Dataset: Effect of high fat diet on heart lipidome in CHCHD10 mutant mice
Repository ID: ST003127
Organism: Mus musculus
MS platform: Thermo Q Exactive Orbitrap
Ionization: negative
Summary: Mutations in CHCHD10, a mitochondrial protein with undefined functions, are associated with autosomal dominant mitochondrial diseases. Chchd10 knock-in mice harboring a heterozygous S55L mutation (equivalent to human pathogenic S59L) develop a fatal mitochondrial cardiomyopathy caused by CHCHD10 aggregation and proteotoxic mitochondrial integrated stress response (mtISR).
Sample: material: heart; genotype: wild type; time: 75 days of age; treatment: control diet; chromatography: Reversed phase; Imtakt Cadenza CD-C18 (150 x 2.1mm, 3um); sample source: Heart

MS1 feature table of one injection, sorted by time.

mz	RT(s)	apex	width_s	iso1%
752.5513	1291	2.5e5	8	77
1466.9749	1291	2.2e5	60	36
1191.7830	1291	1.3e5	14	89
779.6513	1291	1.3e5	9	52
790.6343	1291	9.9e4	11	48
904.7455	1291	8.6e4	7	68
644.5966	1291	8.1e4	9	36
739.5732	1291	6.8e4	9	-
727.4619	1291	6.7e4	9	71
596.5636	1291	5.7e4	6	-
407.1876	1291	5.7e4	33	-
782.6079	1293	2.5e5	21	-
914.6884	1293	2.3e5	9	-
717.4327	1293	2.1e5	8	48
836.6176	1293	1.9e5	9	49
755.4073	1293	1.4e5	8	31
737.4907	1293	1.2e5	8	51
759.5976	1293	1.2e5	7	-
753.4098	1293	1.2e5	9	55
956.6589	1293	9.0e4	9	54
918.7610	1293	7.3e4	8	72
932.7751	1293	7.2e4	11	47
1217.7980	1293	6.9e4	25	-
393.1723	1293	6.8e4	43	-
892.5645	1293	5.7e4	5	-
909.5580	1293	5.4e4	7	-
814.5502	1293	5.1e4	7	-
771.4581	1293	5.1e4	5	-
886.7522	1293	4.8e4	11	-
1491.9868	1293	4.7e4	14	68
1488.9613	1293	4.4e4	15	-
824.5805	1294	2.1e5	9	48
841.5707	1294	1.3e5	9	49
905.6610	1294	1.0e5	12	73
798.5644	1294	9.1e4	8	50
830.6751	1294	7.4e4	6	-
815.5540	1294	7.2e4	7	54
879.6457	1294	6.9e4	9	-
819.5882	1294	6.3e4	6	-
424.1781	1294	4.4e4	17	-
953.6975	1294	4.4e4	13	-
878.6427	1294	4.3e4	9	-
1465.9700	1295	5.1e5	631	-
622.5786	1295	1.5e5	9	-
1026.7534	1295	6.3e4	11	70
781.4228	1295	4.4e4	5	-
885.7072	1296	2.8e5	12	62
618.5816	1296	2.4e5	9	44
687.5856	1296	1.1e5	15	-
670.5999	1296	9.3e4	12	56
720.3715	1296	9.1e4	8	-
743.4485	1296	7.8e4	7	46
778.6137	1296	7.2e4	19	56
763.5081	1296	6.2e4	15	53
1487.9579	1296	5.9e4	18	-
957.6170	1296	4.9e4	14	-
938.6868	1297	2.3e5	8	58
848.6953	1297	1.9e5	9	-
1034.7525	1297	1.8e5	12	-
686.5774	1297	1.5e5	11	-
623.5783	1297	1.1e5	8	29
894.6220	1297	8.2e4	20	45
891.6839	1297	7.5e4	12	-
864.6650	1297	6.9e4	14	63
834.6423	1298	5.1e4	8	-
1019.6181	1298	4.7e4	15	-
874.7000	1300	2.6e5	9	50
1063.6562	1300	1.7e5	12	48
805.6698	1300	7.7e4	9	-
910.6621	1300	6.5e4	11	-
1218.8019	1300	5.5e4	20	-
1480.2893	1300	4.6e4	5	-
812.6199	1300	4.4e4	28	-
995.6672	1301	6.4e5	12	50
842.6740	1301	5.7e5	9	58
799.6650	1301	5.5e5	9	54
749.5888	1301	5.0e5	8	59
917.6512	1301	3.5e5	12	58
874.6352	1301	2.3e5	9	57
1033.7483	1301	2.2e5	11	-
943.6532	1301	2.0e5	11	-
1000.7716	1301	1.5e5	11	64
989.6507	1301	1.4e5	9	56
911.6612	1301	1.3e5	11	62
985.6374	1301	1.2e5	14	64
703.5668	1301	1.0e5	9	-
973.6728	1301	1.0e5	9	-
214.9258	1301	8.6e4	9	-
1011.6399	1301	7.8e4	12	-
1035.7572	1301	5.9e4	11	-
1068.7556	1301	5.5e4	11	-
1075.7195	1301	5.3e4	12	54
1076.7742	1301	4.9e4	7	102
892.6925	1301	4.8e4	11	-
1545.3858	1301	4.8e4	7	-
758.6049	1302	5.6e5	16	55
1004.6185	1302	1.2e5	9	73
1046.6327	1302	9.3e4	19	61
826.5944	1302	5.6e4	12	46
961.6598	1303	2.8e5	14	58
1012.6573	1303	2.7e5	13	55
934.6406	1303	1.9e5	13	48
783.6115	1303	1.4e5	20	-
832.6096	1303	1.2e5	32	-
1002.6283	1303	9.7e4	13	47
1080.6435	1303	9.2e4	13	70
1029.6483	1303	8.4e4	14	62
830.5932	1303	8.0e4	53	-
1463.9610	1303	7.4e4	20	97
960.6439	1303	5.6e4	12	-
1125.8633	1303	5.1e4	11	80
1057.6371	1303	5.0e4	12	-
1072.7604	1303	5.0e4	8	91
1072.6052	1303	4.3e4	12	79
740.6439	1303	4.3e4	8	-
914.6883	1304	3.9e5	11	55
974.6724	1304	4.4e4	9	-
1139.8780	1304	4.3e4	11	81
1052.7704	1306	1.6e5	11	68
807.4256	1306	4.3e4	8	-
872.6853	1307	2.2e5	8	-
931.6811	1307	4.8e4	11	-
727.6222	1308	3.0e5	10	49
710.6322	1308	2.7e5	10	56
826.6355	1308	2.4e5	10	55
1057.7499	1309	2.8e5	8	70
700.6027	1309	8.8e4	11	-
640.5902	1310	2.5e5	8	44
658.5845	1310	8.5e4	8	-
784.6229	1310	7.8e4	25	39
765.6265	1310	7.6e4	12	57
868.6077	1312	6.1e4	11	58
774.6027	1312	5.3e4	8	59
885.5971	1312	5.3e4	10	51
850.6346	1313	5.9e5	8	48
800.6196	1313	5.5e5	10	52
771.6405	1313	1.3e5	10	51
918.6197	1313	6.5e4	8	52
935.6106	1313	5.5e4	8	-
704.6221	1314	1.0e5	10	44
721.6120	1314	7.3e4	10	51
731.4492	1314	4.4e4	7	-
985.7452	1314	4.3e4	19	-
720.5771	1315	1.3e5	8	48
674.5874	1315	1.1e5	14	40
606.5828	1315	7.3e4	8	45
684.6164	1316	3.4e5	14	48
701.6063	1316	3.2e5	16	47
902.6884	1316	8.9e4	10	56
791.6420	1316	7.5e4	13	45
862.7107	1318	3.8e5	10	26
746.5935	1318	1.3e5	8	76
873.6786	1319	4.2e5	6	50
846.6584	1319	2.8e5	8	55
924.6772	1319	1.8e5	8	62
632.5970	1319	7.7e4	8	50
757.4641	1319	5.0e4	10	46
930.6994	1319	4.8e4	10	-
792.5884	1319	4.4e4	7	37
705.5775	1320	3.4e5	6	34
751.5687	1320	1.5e5	6	58
941.6998	1320	1.3e5	11	59
717.7146	1320	6.1e4	11	45
958.6878	1320	5.3e4	10	76
1365.8891	1320	4.5e4	13	83
1149.7974	1321	8.2e4	12	59
496.1031	1321	4.3e4	26	-
731.5990	1322	4.5e4	7	48
1077.7370	1325	2.2e5	8	56
1094.7273	1325	2.1e5	10	62
754.6578	1325	7.4e4	11	56
602.8923	1326	1.8e5	22	49
983.7347	1326	1.7e5	10	71
632.8871	1326	1.3e5	21	-
797.3843	1326	1.2e5	5	-
492.1098	1326	9.6e4	26	30
410.1623	1326	8.6e4	32	-
639.5754	1326	7.7e4	18	-
810.4036	1326	7.4e4	6	-
1123.7810	1326	7.3e4	10	68
808.4062	1326	6.9e4	6	-
628.5442	1326	6.2e4	8	-
1145.7236	1326	4.6e4	8	88
634.8822	1327	2.8e5	22	47
1028.7708	1327	1.6e5	8	74
326.1879	1327	1.5e5	56	-
1054.7865	1327	1.4e5	9	91
312.1724	1327	1.4e5	81	-
265.1481	1327	1.2e5	35	-
340.2034	1327	1.2e5	88	-
852.6498	1327	1.0e5	8	59
396.1465	1327	8.3e4	36	22
601.8963	1327	7.8e4	21	-
782.3895	1327	7.3e4	8	47
424.1782	1327	6.5e4	33	-
1441.9169	1327	4.6e4	11	-
1391.9015	1328	9.3e4	18	81
1059.7651	1328	8.9e4	9	78
600.8968	1328	8.6e4	23	-
810.6393	1328	6.0e4	17	50
